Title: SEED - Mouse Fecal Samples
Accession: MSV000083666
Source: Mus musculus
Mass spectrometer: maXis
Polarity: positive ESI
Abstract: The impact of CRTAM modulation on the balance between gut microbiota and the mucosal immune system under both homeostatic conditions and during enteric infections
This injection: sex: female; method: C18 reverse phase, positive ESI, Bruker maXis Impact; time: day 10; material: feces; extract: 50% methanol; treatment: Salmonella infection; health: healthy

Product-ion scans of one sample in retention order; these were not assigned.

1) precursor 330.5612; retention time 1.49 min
m/z 282.0290 (96)  m/z 264.0192 (213)  m/z 247.0104 (32)  m/z 246.0076 (325)  m/z 238.0385 (38)  m/z 236.0254 (24)  m/z 224.0238 (34)  m/z 220.0287 (85)  m/z 218.0131 (44)  m/z 215.9975 (25)  m/z 208.0627 (31)  m/z 206.0125 (66)  m/z 202.0180 (200)  m/z 200.0018 (52)  m/z 190.0491 (61)  m/z 184.0075 (46)  m/z 174.0232 (54)  m/z 163.0581 (109)  m/z 162.0555 (1000)  m/z 148.0400 (25)  m/z 144.0449 (80)  m/z 134.0598 (42)

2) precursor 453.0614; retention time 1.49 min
m/z 453.0630 (184)  m/z 283.0292 (76)  m/z 282.0291 (519)  m/z 273.0252 (46)  m/z 266.0143 (49)  m/z 265.0221 (87)  m/z 264.0174 (694)  m/z 252.0187 (31)  m/z 247.0123 (178)  m/z 246.0077 (1000)  m/z 245.0921 (41)  m/z 238.0409 (69)  m/z 236.0253 (54)  m/z 230.0423 (111)  m/z 220.0277 (77)  m/z 204.0288 (30)  m/z 203.0237 (32)  m/z 202.0191 (234)  m/z 184.0077 (52)  m/z 166.0834 (32)  m/z 164.0819 (37)  m/z 162.0538 (239)

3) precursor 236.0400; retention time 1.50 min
m/z 234.0077 (33)  m/z 233.9845 (31)  m/z 231.9723 (34)  m/z 224.0218 (35)  m/z 220.0282 (57)  m/z 218.0117 (81)  m/z 206.0146 (107)  m/z 202.0183 (123)  m/z 200.0014 (94)  m/z 192.0326 (51)  m/z 190.0168 (46)  m/z 184.0097 (89)  m/z 174.0230 (87)  m/z 172.0074 (46)  m/z 163.0577 (53)  m/z 162.0557 (1000)  m/z 145.0472 (55)  m/z 144.0448 (344)  m/z 136.0776 (43)  m/z 134.0598 (125)  m/z 116.0521 (110)  m/z 107.0500 (43)

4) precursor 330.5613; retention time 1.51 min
m/z 282.0288 (125)  m/z 265.0209 (24)  m/z 264.0186 (198)  m/z 247.0101 (28)  m/z 246.0081 (314)  m/z 238.0394 (26)  m/z 236.0253 (28)  m/z 224.0242 (30)  m/z 220.0290 (64)  m/z 218.0130 (50)  m/z 210.0451 (23)  m/z 208.0610 (22)  m/z 206.0126 (57)  m/z 202.0187 (226)  m/z 200.0026 (50)  m/z 190.0500 (50)  m/z 184.0069 (51)  m/z 174.0233 (47)  m/z 163.0587 (104)  m/z 162.0555 (1000)  m/z 144.0449 (91)  m/z 134.0603 (48)

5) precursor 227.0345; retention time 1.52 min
m/z 224.0231 (34)  m/z 220.0275 (101)  m/z 218.0138 (111)  m/z 214.0632 (49)  m/z 206.0131 (123)  m/z 202.0182 (225)  m/z 200.0009 (111)  m/z 192.0316 (78)  m/z 190.0195 (58)  m/z 187.0416 (41)  m/z 184.0106 (103)  m/z 175.0388 (65)  m/z 174.0227 (103)  m/z 172.0082 (82)  m/z 163.0599 (66)  m/z 162.0556 (1000)  m/z 159.0469 (45)  m/z 145.0448 (35)  m/z 144.0444 (199)  m/z 134.0607 (78)  m/z 126.0548 (45)  m/z 116.0504 (165)

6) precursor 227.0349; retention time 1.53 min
m/z 224.0224 (46)  m/z 220.0272 (89)  m/z 218.0141 (53)  m/z 213.0533 (59)  m/z 208.0296 (48)  m/z 206.0125 (102)  m/z 202.0182 (168)  m/z 200.0034 (94)  m/z 192.0338 (110)  m/z 190.0172 (54)  m/z 184.0081 (94)  m/z 174.0233 (197)  m/z 172.0073 (78)  m/z 163.0606 (87)  m/z 162.0554 (1000)  m/z 144.0448 (345)  m/z 134.0607 (75)  m/z 126.0533 (52)  m/z 119.0867 (38)  m/z 116.0507 (174)  m/z 106.0657 (35)  m/z 91.0573 (41)

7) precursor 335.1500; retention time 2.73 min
m/z 299.1269 (103)  m/z 193.0862 (98)  m/z 189.0909 (64)  m/z 176.0801 (127)  m/z 175.0758 (1000)  m/z 164.0799 (35)  m/z 163.0758 (324)  m/z 161.0597 (79)  m/z 160.0530 (80)  m/z 151.0764 (54)  m/z 150.0638 (38)  m/z 149.0602 (472)  m/z 143.1180 (43)  m/z 137.0607 (142)  m/z 135.0800 (51)  m/z 133.0651 (48)  m/z 129.0715 (38)  m/z 125.0607 (41)  m/z 124.0471 (58)  m/z 123.0447 (870)  m/z 121.0654 (187)  m/z 120.0820 (103)

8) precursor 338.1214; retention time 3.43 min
m/z 325.1060 (19)  m/z 319.0889 (18)  m/z 313.1548 (29)  m/z 265.0853 (21)  m/z 256.0968 (16)  m/z 219.1170 (18)  m/z 219.0630 (18)  m/z 217.1001 (19)  m/z 182.0814 (171)  m/z 179.0267 (31)  m/z 166.0781 (16)  m/z 165.0732 (128)  m/z 164.0712 (1000)  m/z 152.0707 (21)  m/z 151.1218 (18)  m/z 137.0790 (32)  m/z 136.0758 (442)  m/z 124.0757 (106)  m/z 122.0618 (33)  m/z 120.0805 (33)  m/z 107.0493 (33)  m/z 96.0816 (23)

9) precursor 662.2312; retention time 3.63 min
m/z 314.1137 (29)  m/z 313.1075 (153)  m/z 297.1040 (20)  m/z 296.1006 (164)  m/z 295.0972 (1000)  m/z 285.1150 (15)  m/z 277.0869 (37)  m/z 271.0981 (22)  m/z 268.1070 (33)  m/z 267.1028 (149)  m/z 253.0869 (78)  m/z 249.0918 (27)  m/z 225.0923 (33)  m/z 120.0805 (11)

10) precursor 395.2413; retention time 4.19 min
m/z 395.2399 (1000)  m/z 393.2793 (80)  m/z 393.2260 (135)  m/z 377.2308 (98)  m/z 376.2066 (88)  m/z 249.1719 (78)  m/z 213.1283 (82)  m/z 189.1655 (75)  m/z 173.1294 (74)  m/z 165.1306 (71)  m/z 159.1192 (112)  m/z 149.1297 (73)  m/z 147.0819 (89)  m/z 133.0656 (79)  m/z 131.0863 (79)  m/z 121.1013 (127)  m/z 120.0872 (78)  m/z 119.0866 (86)  m/z 110.0735 (97)  m/z 109.1035 (88)  m/z 107.0864 (168)  m/z 84.0809 (117)

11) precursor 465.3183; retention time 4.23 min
m/z 463.3112 (51)  m/z 463.2625 (56)  m/z 463.2314 (64)  m/z 462.2800 (41)  m/z 345.1447 (1000)  m/z 317.1522 (42)  m/z 293.2117 (39)  m/z 253.1958 (38)  m/z 252.1909 (35)  m/z 241.1593 (43)  m/z 197.1320 (36)  m/z 182.0821 (39)  m/z 171.1194 (42)  m/z 159.1228 (38)  m/z 156.0729 (40)  m/z 152.0571 (116)  m/z 149.0982 (42)  m/z 145.1020 (41)  m/z 136.0620 (61)  m/z 131.0863 (44)  m/z 121.1011 (39)  m/z 110.0721 (76)

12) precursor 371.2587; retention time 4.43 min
m/z 371.2571 (1000)  m/z 355.2626 (476)  m/z 353.2482 (696)  m/z 259.1696 (235)  m/z 237.1649 (234)  m/z 213.1640 (248)  m/z 199.1482 (265)  m/z 197.1326 (253)  m/z 185.1337 (277)  m/z 173.1330 (262)  m/z 161.1337 (405)  m/z 159.1171 (759)  m/z 157.1019 (310)  m/z 147.1176 (488)  m/z 145.1011 (394)  m/z 135.1172 (417)  m/z 133.1018 (365)  m/z 131.0867 (217)  m/z 121.1018 (265)  m/z 119.0867 (239)  m/z 107.0872 (247)  m/z 105.0699 (298)

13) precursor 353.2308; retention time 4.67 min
m/z 353.2303 (1000)  m/z 351.2139 (136)  m/z 308.2560 (141)  m/z 294.2357 (62)  m/z 292.2278 (68)  m/z 229.0770 (80)  m/z 197.1337 (69)  m/z 187.1485 (57)  m/z 185.1343 (92)  m/z 161.1342 (115)  m/z 149.1310 (60)  m/z 147.1168 (114)  m/z 145.1019 (146)  m/z 135.1182 (84)  m/z 133.1019 (66)  m/z 121.1007 (80)  m/z 119.0852 (76)  m/z 109.1017 (142)  m/z 107.0854 (108)  m/z 105.0713 (140)  m/z 97.0651 (61)  m/z 95.0865 (59)

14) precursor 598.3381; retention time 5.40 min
m/z 573.2836 (23)  m/z 556.2734 (13)  m/z 555.2718 (31)  m/z 457.2579 (12)  m/z 371.2592 (43)  m/z 356.2667 (14)  m/z 355.2629 (57)  m/z 337.2520 (13)  m/z 310.2766 (11)  m/z 209.0643 (55)  m/z 208.0612 (450)  m/z 192.0657 (61)  m/z 191.0541 (59)  m/z 190.0505 (395)  m/z 174.0548 (38)  m/z 163.0592 (99)  m/z 162.0557 (1000)  m/z 159.1171 (13)  m/z 147.0631 (13)  m/z 146.0605 (125)  m/z 144.0443 (20)  m/z 142.9399 (11)

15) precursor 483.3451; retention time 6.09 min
m/z 483.3453 (1000)  m/z 481.3296 (84)  m/z 481.2950 (79)  m/z 480.3365 (14)  m/z 465.2979 (18)  m/z 441.1956 (26)  m/z 424.1896 (31)  m/z 423.1878 (101)  m/z 333.2457 (12)  m/z 311.2612 (15)  m/z 216.9851 (24)  m/z 198.9780 (18)  m/z 187.1461 (22)  m/z 184.0750 (69)  m/z 167.9780 (33)  m/z 155.0087 (12)  m/z 149.0973 (48)  m/z 124.9367 (12)

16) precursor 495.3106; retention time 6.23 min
m/z 495.3086 (1000)  m/z 493.2520 (66)  m/z 481.3293 (55)  m/z 477.2920 (56)  m/z 449.2812 (34)  m/z 299.2629 (38)  m/z 222.1333 (75)  m/z 203.1029 (36)  m/z 199.1455 (56)  m/z 195.0054 (67)  m/z 189.1627 (41)  m/z 184.0724 (104)  m/z 176.9940 (65)  m/z 135.1191 (38)  m/z 135.0852 (35)  m/z 105.0732 (47)

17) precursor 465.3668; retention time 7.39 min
m/z 465.3656 (1000)  m/z 463.3236 (100)  m/z 447.3634 (61)  m/z 421.3427 (92)  m/z 304.1474 (51)  m/z 165.0913 (53)  m/z 123.0453 (68)  m/z 93.0698 (55)

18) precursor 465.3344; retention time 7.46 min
m/z 465.3338 (1000)  m/z 463.3687 (34)  m/z 463.2890 (71)  m/z 426.3450 (33)  m/z 425.3517 (49)  m/z 419.2702 (40)  m/z 408.3322 (61)  m/z 407.3324 (95)  m/z 201.1700 (46)  m/z 187.1508 (28)  m/z 177.1642 (27)  m/z 175.1494 (31)  m/z 163.1123 (40)  m/z 161.1338 (32)  m/z 147.1171 (45)  m/z 137.0581 (28)  m/z 113.0043 (28)

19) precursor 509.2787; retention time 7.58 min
m/z 509.2779 (1000)  m/z 507.3106 (61)  m/z 465.3351 (48)  m/z 454.2151 (41)  m/z 453.2258 (146)

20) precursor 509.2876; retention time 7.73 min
m/z 509.2856 (1000)  m/z 507.3205 (80)  m/z 465.3325 (112)  m/z 374.2141 (105)  m/z 373.2148 (173)  m/z 283.2663 (42)  m/z 147.0456 (42)

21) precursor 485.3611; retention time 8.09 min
m/z 485.3609 (1000)  m/z 228.2370 (37)

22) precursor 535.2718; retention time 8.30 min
m/z 535.2717 (1000)  m/z 533.4129 (25)  m/z 533.3650 (31)  m/z 533.2906 (22)  m/z 509.2814 (20)  m/z 508.2811 (65)  m/z 507.2812 (61)  m/z 507.2371 (18)  m/z 506.2265 (26)  m/z 448.2175 (19)  m/z 447.2173 (65)  m/z 435.2550 (34)  m/z 435.2052 (18)  m/z 282.2831 (51)  m/z 237.1119 (26)  m/z 193.0858 (21)  m/z 140.0694 (33)  m/z 137.0606 (21)

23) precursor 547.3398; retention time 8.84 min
m/z 547.3394 (1000)  m/z 545.4096 (46)  m/z 417.3724 (27)  m/z 298.3497 (30)  m/z 184.8885 (33)  m/z 137.0607 (33)

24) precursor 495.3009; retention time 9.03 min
m/z 495.2989 (1000)  m/z 252.8786 (46)  m/z 242.8551 (40)  m/z 226.9556 (41)  m/z 202.1239 (41)  m/z 187.0364 (35)  m/z 184.8888 (167)  m/z 90.9757 (39)

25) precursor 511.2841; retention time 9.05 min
m/z 283.2640 (188)  m/z 256.2648 (158)  m/z 184.8890 (92)  m/z 144.9379 (20)  m/z 143.9387 (23)  m/z 142.9391 (1000)  m/z 109.1032 (21)

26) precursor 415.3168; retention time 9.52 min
m/z 415.3155 (1000)  m/z 413.3276 (55)  m/z 413.2814 (56)  m/z 184.8906 (105)  m/z 162.9064 (37)

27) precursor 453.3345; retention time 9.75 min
m/z 453.3361 (192)  m/z 303.1808 (33)  m/z 205.0485 (44)  m/z 188.0412 (128)  m/z 187.0363 (1000)  m/z 184.8878 (40)  m/z 181.0806 (45)  m/z 137.0594 (40)

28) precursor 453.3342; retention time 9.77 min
m/z 453.3338 (95)  m/z 451.2625 (52)  m/z 188.0426 (114)  m/z 187.0377 (1000)  m/z 184.8908 (164)  m/z 82.9461 (52)

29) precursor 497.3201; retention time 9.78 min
m/z 495.5701 (36)  m/z 495.2518 (45)  m/z 494.5591 (89)  m/z 430.3350 (312)  m/z 429.3318 (1000)  m/z 295.1495 (47)  m/z 226.9499 (84)  m/z 188.0430 (39)  m/z 187.0379 (155)  m/z 184.8900 (95)  m/z 158.9647 (129)  m/z 137.0554 (33)  m/z 90.9773 (93)

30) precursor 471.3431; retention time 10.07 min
m/z 471.3420 (1000)  m/z 469.3904 (49)  m/z 411.3206 (94)  m/z 200.9511 (107)  m/z 184.8883 (61)  m/z 119.0092 (176)  m/z 104.9928 (291)  m/z 80.9496 (39)
